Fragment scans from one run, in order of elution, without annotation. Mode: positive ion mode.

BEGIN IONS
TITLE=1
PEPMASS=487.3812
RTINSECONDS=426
313.2734 100
487.3753 97
314.2783 25
155.0117 13
98.9850 11
173.0214 7
315.2826 6
257.2484 5
419.1771 4
109.1035 3
149.1334 3
239.2422 2
247.0568 2
END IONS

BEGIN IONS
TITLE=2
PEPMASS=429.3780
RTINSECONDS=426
149.0976 100
189.1288 77
150.1006 17
203.1433 14
175.1126 13
177.0942 9
190.1327 8
174.1027 6
411.3711 5
176.1164 4
151.0769 4
411.2936 4
427.2864 3
280.2628 3
END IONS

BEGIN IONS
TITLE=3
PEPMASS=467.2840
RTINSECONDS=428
149.0978 100
189.1284 78
155.0127 20
150.1011 18
313.2722 13
175.1118 12
190.1343 11
203.1493 7
314.2812 7
239.2356 4
98.9871 4
204.1505 4
95.0889 4
109.1032 4
END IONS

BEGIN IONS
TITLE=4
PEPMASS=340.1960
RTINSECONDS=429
131.0511 100
112.0773 57
164.1112 34
103.0548 30
161.0616 26
179.1313 23
138.0912 21
340.1933 20
165.1113 16
113.0794 9
135.0492 8
162.0669 7
95.0521 7
178.1213 5
END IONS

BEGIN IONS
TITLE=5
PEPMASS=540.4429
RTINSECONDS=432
385.3423 100
130.0871 75
322.3097 50
540.4414 39
386.3442 20
128.1065 17
367.3387 16
323.3188 13
256.2694 12
84.0818 10
165.0922 10
129.1112 8
86.0981 7
261.0937 6
END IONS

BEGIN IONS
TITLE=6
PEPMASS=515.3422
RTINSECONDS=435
515.3369 100
497.3207 40
498.3239 13
513.3498 7
513.2933 5
479.3134 4
499.3331 3
321.2738 3
173.1395 2
188.0329 2
177.1253 2
219.0600 2
500.3425 2
111.1176 2
END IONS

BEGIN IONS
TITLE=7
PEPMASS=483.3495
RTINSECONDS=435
483.3462 100
313.2767 40
166.0909 9
165.0898 9
109.0989 7
155.0078 6
176.1530 6
265.1874 5
481.2633 5
205.1217 5
342.3177 5
339.2763 5
105.0711 4
161.1358 4
END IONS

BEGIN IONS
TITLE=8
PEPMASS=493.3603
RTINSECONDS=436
165.0920 100
205.1239 28
203.1072 22
184.0734 19
439.3199 17
191.1040 12
166.0975 10
411.2841 10
206.1283 10
137.0965 9
135.1193 9
109.1020 8
159.1197 7
189.1301 7
END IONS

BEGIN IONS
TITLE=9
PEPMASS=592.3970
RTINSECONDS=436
217.1310 100
199.1195 28
182.0937 17
218.1334 15
158.0836 11
157.0989 9
261.0934 9
320.1457 8
200.1069 8
303.1104 7
286.1532 6
137.1325 5
140.0825 5
154.1002 4
END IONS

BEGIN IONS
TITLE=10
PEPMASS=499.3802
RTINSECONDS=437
499.3750 100
337.2729 34
184.0751 11
469.3670 10
415.3152 8
165.0892 7
497.3182 5
470.3712 5
497.3596 4
386.3174 4
385.3088 4
263.2373 4
185.1379 4
416.3167 3
END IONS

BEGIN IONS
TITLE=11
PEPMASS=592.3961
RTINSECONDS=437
217.1312 100
592.3905 45
199.1204 16
182.0944 14
320.1367 9
218.1323 8
157.1011 7
158.0824 6
261.0912 6
115.0883 5
154.0990 4
242.1639 3
200.1038 3
321.1423 2
END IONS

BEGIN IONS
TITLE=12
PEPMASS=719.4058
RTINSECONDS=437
719.3977 100
491.2606 27
469.2010 7
492.2663 4
285.1668 3
470.2063 2
307.2198 2
469.2799 2
251.1258 2
493.2667 1
622.0383 1
308.2358 1
103.0560 1
180.1015 1
END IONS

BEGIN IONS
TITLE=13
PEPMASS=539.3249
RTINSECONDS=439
539.3188 100
297.1305 5
165.0945 5
162.1158 4
217.1980 4
310.2744 4
412.3167 4
156.0387 4
130.0648 4
85.1014 4
450.3198 4
322.3086 4
482.2478 4
210.0742 4
END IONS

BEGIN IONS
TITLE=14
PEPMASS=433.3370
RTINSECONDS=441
273.2227 100
255.2097 64
161.1342 62
145.0638 46
289.2179 33
251.2370 27
283.2380 22
280.2637 20
147.1180 20
116.0355 18
137.1332 17
274.2262 17
159.1171 15
415.3327 15
END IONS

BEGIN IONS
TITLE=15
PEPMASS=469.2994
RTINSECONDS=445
155.0123 100
98.9859 39
189.1631 17
205.1615 12
175.1487 9
327.2905 9
219.1751 9
109.1033 9
149.0954 8
203.1807 8
189.1312 8
201.1656 7
187.1522 7
229.0483 7
END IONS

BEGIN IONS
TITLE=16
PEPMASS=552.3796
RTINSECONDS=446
151.0773 100
191.1072 35
205.1210 28
413.3444 20
177.0921 13
228.9801 12
152.0786 11
219.1436 8
185.1370 7
451.2087 7
507.2306 7
192.1087 7
414.3459 7
178.0945 7
END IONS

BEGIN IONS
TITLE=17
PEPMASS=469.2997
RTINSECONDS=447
155.0117 100
327.2893 36
98.9850 33
328.2908 12
205.1640 7
219.1744 7
173.0193 7
296.2953 7
189.1288 6
337.2781 5
201.1678 5
149.0986 5
163.1487 4
229.0517 4
END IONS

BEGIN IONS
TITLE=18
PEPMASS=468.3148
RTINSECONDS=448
327.2898 100
149.0965 56
155.0124 55
189.1281 41
98.9855 18
328.2871 17
296.2977 16
190.1317 11
150.1040 11
175.1119 9
134.9841 7
109.1031 6
203.1415 6
175.1491 6
END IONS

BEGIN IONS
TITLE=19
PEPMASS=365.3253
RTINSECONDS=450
211.1497 100
170.1109 71
252.1867 59
283.2420 54
184.1241 51
169.1024 43
196.1261 39
171.1157 34
210.1419 31
197.1326 30
155.0868 28
143.0867 26
183.1207 25
297.2548 24
END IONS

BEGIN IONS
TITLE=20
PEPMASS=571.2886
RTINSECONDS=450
486.1913 100
192.1019 52
338.1390 50
373.1075 50
201.0560 45
401.1008 40
310.1458 37
336.1612 31
112.0774 30
487.1962 28
458.1946 24
225.0573 22
251.0737 21
255.0669 18
END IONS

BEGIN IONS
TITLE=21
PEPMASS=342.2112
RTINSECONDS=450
135.0459 100
229.1231 15
342.2088 15
131.0517 13
199.1112 12
138.0948 10
322.2733 9
143.0537 7
220.1735 7
171.1206 7
161.0614 6
171.0820 6
187.0825 6
150.0930 6
END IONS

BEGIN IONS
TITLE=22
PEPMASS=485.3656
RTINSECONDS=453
485.3603 100
339.2720 7
187.0312 6
321.2710 5
337.2050 4
228.9786 4
340.2822 4
104.1094 4
131.0871 4
448.3122 4
175.1505 3
204.9871 3
229.1320 3
257.1830 3
END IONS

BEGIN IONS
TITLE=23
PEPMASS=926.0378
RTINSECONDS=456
371.1396 100
484.2215 85
597.3069 76
739.3832 28
456.2287 26
343.1441 25
668.3508 24
274.0855 22
171.1149 21
810.4108 19
485.2264 18
825.4830 16
203.1384 15
372.1383 15
END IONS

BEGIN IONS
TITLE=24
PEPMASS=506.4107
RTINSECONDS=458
506.4047 100
104.1081 68
132.1032 19
105.1111 4
END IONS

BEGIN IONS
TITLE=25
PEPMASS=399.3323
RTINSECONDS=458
137.0622 100
177.0928 61
399.3370 39
191.1074 26
163.0762 14
115.9644 11
133.9740 9
138.0660 8
116.9739 7
379.3104 6
189.0947 5
117.9624 5
375.9625 5
151.0804 4
END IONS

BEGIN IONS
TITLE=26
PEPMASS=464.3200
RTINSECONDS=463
292.3009 100
310.3100 25
149.0964 20
293.3038 18
155.0104 11
390.2782 10
119.0849 8
150.1017 8
327.2880 8
182.0831 7
191.1078 7
391.2923 7
95.0897 6
311.3126 6
END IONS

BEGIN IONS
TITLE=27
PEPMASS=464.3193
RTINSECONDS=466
292.3013 100
310.3117 25
293.3035 18
155.0126 8
446.3041 7
390.2801 6
311.3131 6
464.3161 4
95.0863 4
98.9860 3
149.0982 2
107.0856 2
109.1030 2
END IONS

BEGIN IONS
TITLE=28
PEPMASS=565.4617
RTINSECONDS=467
359.2947 100
323.2737 40
149.1340 32
341.2821 32
135.1165 24
163.1510 24
195.1433 24
209.1550 23
181.1244 19
360.2985 19
249.1868 18
109.1020 17
147.1201 16
177.1634 15
END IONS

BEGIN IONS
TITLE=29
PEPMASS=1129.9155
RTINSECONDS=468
359.2948 100
360.2979 27
341.2841 25
323.2735 13
342.2865 8
249.1841 7
195.1392 7
149.1349 6
163.1496 5
245.2287 5
223.1718 5
263.2023 5
324.2778 5
135.1181 5
END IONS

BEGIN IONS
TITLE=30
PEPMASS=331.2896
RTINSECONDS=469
329.2967 100
160.1008 26
173.1096 13
91.0557 5
119.0899 5
126.1015 4
174.1226 4
END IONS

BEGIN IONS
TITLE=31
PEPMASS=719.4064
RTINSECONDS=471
719.3972 100
441.1740 20
717.3853 16
519.2939 11
323.2709 6
491.2630 4
520.2937 4
442.1765 3
359.2979 3
557.3407 2
323.2406 2
121.1025 2
163.1517 2
259.2059 2
END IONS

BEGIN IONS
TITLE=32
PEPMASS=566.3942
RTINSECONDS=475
165.0927 100
166.0965 12
427.3568 12
205.1242 7
179.1085 4
428.3594 3
177.0931 3
191.1089 3
151.0772 2
358.2883 2
END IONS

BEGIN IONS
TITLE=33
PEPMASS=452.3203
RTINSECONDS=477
280.3011 100
298.3102 32
281.3023 22
177.0924 9
378.2743 9
137.0594 7
191.1037 7
452.3158 5
147.1192 4
434.3062 4
282.3053 4
133.1019 3
163.0777 3
109.0551 3
END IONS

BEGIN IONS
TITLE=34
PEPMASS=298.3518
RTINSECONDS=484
298.3487 100
186.2217 42
158.1928 22
156.1784 12
278.2484 11
275.1602 10
257.1393 5
133.0990 5
187.2234 5
135.1196 5
107.0869 5
255.2109 5
293.1658 5
147.1104 4
END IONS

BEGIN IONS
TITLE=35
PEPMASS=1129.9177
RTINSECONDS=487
359.2948 100
360.2982 26
341.2845 14
323.2742 5
342.2877 4
195.1392 3
361.3017 3
249.1867 3
263.2021 3
209.1554 3
177.1651 3
223.1705 3
245.2276 2
149.1339 2
END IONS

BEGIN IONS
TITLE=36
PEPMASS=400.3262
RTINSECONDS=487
135.1179 100
149.1340 83
359.2943 68
323.2747 62
121.1018 60
109.1026 57
107.0865 54
163.1488 46
161.1339 45
147.1187 41
95.0864 37
195.1390 37
123.1188 37
213.1651 34
END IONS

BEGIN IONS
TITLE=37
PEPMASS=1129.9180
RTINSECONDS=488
359.2950 100
360.2983 27
341.2843 15
323.2745 5
195.1395 4
342.2880 4
249.1864 3
263.2019 3
361.3014 3
149.1340 3
209.1550 3
223.1707 3
245.2279 3
163.1497 3
END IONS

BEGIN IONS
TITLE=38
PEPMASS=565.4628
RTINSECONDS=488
359.2949 100
195.1403 29
149.1342 29
360.2987 28
135.1183 26
163.1492 23
323.2726 21
249.1873 19
341.2846 17
177.1647 14
263.2027 14
209.1556 12
109.1022 11
217.1958 11
END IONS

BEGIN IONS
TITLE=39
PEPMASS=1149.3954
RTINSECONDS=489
359.2952 100
399.2872 86
755.5268 36
360.2976 24
756.5335 21
773.5388 20
400.2912 17
774.5384 12
341.2851 11
357.2796 9
757.5352 6
791.5486 6
163.1491 5
557.4095 5
END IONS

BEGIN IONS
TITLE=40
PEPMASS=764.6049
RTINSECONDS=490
399.2877 100
359.2951 67
400.2923 26
360.2966 25
381.2780 16
195.1396 14
163.1500 13
149.1344 12
263.1992 12
341.2824 10
135.1171 10
323.2675 10
209.1542 8
249.1863 8
END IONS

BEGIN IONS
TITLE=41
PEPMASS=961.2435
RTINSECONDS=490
359.2947 100
399.2856 51
755.5271 30
360.2996 21
773.5378 20
756.5266 14
357.2787 13
341.2877 11
433.2615 9
263.2016 9
415.2527 9
149.1343 8
155.0677 8
400.2982 8
END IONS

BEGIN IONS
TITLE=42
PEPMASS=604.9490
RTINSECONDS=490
433.2626 100
415.2503 95
359.2941 76
397.2394 38
434.2596 33
416.2560 29
195.1386 26
360.2957 25
229.1585 20
435.2747 18
263.2029 18
451.2757 16
163.1488 15
149.1355 15
END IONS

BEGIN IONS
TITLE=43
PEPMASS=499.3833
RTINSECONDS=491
499.3763 100
469.3651 24
433.2646 17
451.2756 16
470.3680 10
497.3352 7
497.3631 7
133.1014 5
184.0785 5
155.0098 4
415.2513 4
397.2462 3
123.1207 2
471.3884 2
END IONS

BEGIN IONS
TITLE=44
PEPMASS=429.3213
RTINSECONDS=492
429.3191 100
149.0977 80
161.1345 54
269.1908 53
287.2015 51
151.0762 42
147.1195 35
251.1765 33
145.1013 33
159.1175 32
267.1720 26
173.1305 22
393.2817 22
133.1018 21
END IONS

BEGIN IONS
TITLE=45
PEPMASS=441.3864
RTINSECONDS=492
441.3809 100
158.0948 41
175.1204 24
116.0715 22
382.3333 21
165.0914 17
424.3582 15
176.1246 11
425.3586 11
145.1041 9
185.1348 9
112.0868 8
423.3677 8
217.1627 7
END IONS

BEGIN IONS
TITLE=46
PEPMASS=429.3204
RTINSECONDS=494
429.3181 100
149.0980 51
115.0389 23
161.1335 21
411.2881 18
151.0772 17
287.1986 13
229.1593 12
289.2158 12
393.2760 12
147.1164 11
267.1737 11
269.1883 11
175.1137 10
END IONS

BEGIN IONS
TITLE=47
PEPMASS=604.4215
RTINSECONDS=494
229.1568 100
156.0494 73
184.0439 59
269.1351 29
201.0696 28
173.0729 24
381.2987 16
157.0466 15
137.1351 15
230.1612 15
315.1381 13
186.0404 10
319.2138 10
333.1699 10
END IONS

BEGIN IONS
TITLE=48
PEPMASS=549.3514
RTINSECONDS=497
257.1667 100
258.1689 18
180.1039 18
229.1724 7
422.2427 7
423.2457 5
181.1081 4
255.1497 4
258.1278 2
END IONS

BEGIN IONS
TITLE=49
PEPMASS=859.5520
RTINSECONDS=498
433.3383 100
437.2080 67
407.2654 62
187.1102 58
349.2203 58
END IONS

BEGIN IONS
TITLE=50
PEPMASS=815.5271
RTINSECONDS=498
552.5300 100
553.5419 84
184.0737 61
471.3511 37
326.3030 31
324.2549 31
158.1300 25
287.1375 25
541.2693 24
200.1499 22
729.4208 22
END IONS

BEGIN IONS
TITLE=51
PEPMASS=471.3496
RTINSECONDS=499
471.3434 100
321.2752 25
165.0925 19
175.1448 15
164.0856 9
169.0979 6
431.2520 6
201.1611 6
205.1251 6
121.1068 5
199.1461 5
91.0582 5
211.1140 5
101.0487 5
END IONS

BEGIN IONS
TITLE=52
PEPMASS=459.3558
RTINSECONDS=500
165.0924 100
457.3330 14
166.0991 14
137.0971 9
201.1673 7
107.0847 7
149.0933 6
151.0785 6
121.0640 5
165.0556 5
163.1464 5
187.1134 5
188.1115 5
184.9902 4
END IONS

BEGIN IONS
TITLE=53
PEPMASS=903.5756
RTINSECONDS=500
903.5649 100
471.3481 12
622.0250 5
470.3356 4
472.3433 4
457.3349 3
470.3714 2
513.3622 2
165.0920 2
293.2058 2
469.2491 2
485.3434 2
505.2801 2
794.4655 2
END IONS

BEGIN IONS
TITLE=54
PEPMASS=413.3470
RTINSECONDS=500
151.0772 100
191.1092 37
177.0912 17
205.1251 13
123.0818 11
152.0799 9
192.1077 7
203.1085 5
165.0953 5
137.1346 4
84.0838 4
190.1036 4
133.0990 4
95.0878 4
END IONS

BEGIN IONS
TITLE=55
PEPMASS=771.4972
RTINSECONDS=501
397.2723 100
415.2805 63
398.2775 43
416.2811 14
416.3124 8
623.4055 8
429.3716 8
471.3341 8
375.2911 7
87.0287 7
377.1787 7
398.2354 7
608.4228 7
277.2046 7
END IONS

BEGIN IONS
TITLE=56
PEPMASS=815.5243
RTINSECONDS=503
815.5142 100
552.5447 2
553.5389 1
184.0737 1
397.2660 1
536.2949 1
326.3044 1
201.1622 1
455.3168 1
375.2476 1
487.3838 1
429.3265 1
301.1456 1
357.2655 1
END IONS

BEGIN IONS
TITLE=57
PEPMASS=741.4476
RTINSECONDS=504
741.4395 100
683.4331 3
357.2299 2
357.2838 2
155.1413 2
366.2714 2
183.1421 2
307.2295 1
307.2712 1
353.2075 1
145.1053 1
339.2254 1
368.2770 1
155.0373 1
END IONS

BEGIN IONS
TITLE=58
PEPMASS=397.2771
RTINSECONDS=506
201.1685 100
135.1172 99
107.0884 86
109.1028 80
225.1846 80
161.1340 77
202.1655 70
97.1047 59
357.2371 57
93.0733 56
187.1543 54
92.0590 53
147.1164 53
174.0738 52
END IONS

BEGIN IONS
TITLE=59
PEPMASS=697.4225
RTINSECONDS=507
697.4136 100
323.2573 4
639.4073 2
325.2314 2
524.5059 1
323.2246 1
319.2242 1
324.2612 1
640.4103 1
449.2716 1
611.2990 1
357.2766 1
450.2695 1
321.2389 1
END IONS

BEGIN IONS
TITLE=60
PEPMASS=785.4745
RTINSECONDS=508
785.4650 100
449.2574 23
184.0742 6
431.2475 5
450.2605 4
397.2759 2
413.2350 2
487.3323 2
487.3603 1
727.4694 1
432.2469 1
185.0779 1
664.3903 1
728.4646 1
END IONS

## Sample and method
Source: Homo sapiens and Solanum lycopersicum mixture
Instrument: maXis
Sample: material: mixture of human serum (NIST SRM 1950), human fecal extracts and tomato seedling extract; extract: 70/30 methanol/water, SPE Oasis HLB; serum percent: 0
Project: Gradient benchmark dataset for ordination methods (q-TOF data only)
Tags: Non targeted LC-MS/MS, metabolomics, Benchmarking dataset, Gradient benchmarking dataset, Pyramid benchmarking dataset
